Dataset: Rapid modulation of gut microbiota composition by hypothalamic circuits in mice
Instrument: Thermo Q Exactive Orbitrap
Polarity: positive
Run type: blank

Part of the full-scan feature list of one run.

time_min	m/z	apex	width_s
15.72	292.9054	1.6e4	67
15.72	159.0996	1.4e4	26
15.72	158.9219	1.4e4	35
15.72	169.1262	1.1e4	22
15.72	222.1123	1.1e4	16
15.77	74.0951	5.2e4	22
15.77	355.8754	1.1e4	26
15.88	156.0655	1.4e4	45
15.93	95.0633	3.6e4	54
15.93	222.9541	2.9e4	51
15.93	105.0459	1.8e4	35
15.93	301.8846	1.1e4	29
15.93	338.8743	1.0e4	19
15.98	144.9880	2.2e4	13
15.98	168.1018	1.5e4	32
16.04	60.0810	1.7e5	19
16.04	83.0544	5.1e4	19
16.04	193.9736	2.2e4	134
16.04	129.0522	1.6e4	45
16.04	141.1163	1.2e4	41
16.04	184.0029	1.2e4	26
16.04	147.9772	9.9e3	19
16.09	83.0808	1.5e5	83
16.09	168.0253	5.4e4	67
16.09	157.1335	1.7e4	19
16.09	196.0168	1.6e4	29
16.09	139.1229	1.5e4	19
16.09	170.0409	1.1e4	22
16.14	379.0061	2.8e4	19
16.14	177.9961	2.2e4	71
16.14	296.9650	1.6e4	29
16.14	142.1104	1.3e4	22
16.14	133.0971	9.6e3	29
16.20	276.9655	5.3e4	19
16.20	310.0027	3.7e4	16
16.20	165.1012	2.7e4	26
16.20	166.1226	1.5e4	32
16.20	108.0561	1.3e4	83
16.20	458.1108	1.2e4	13
16.25	164.0907	2.9e5	16
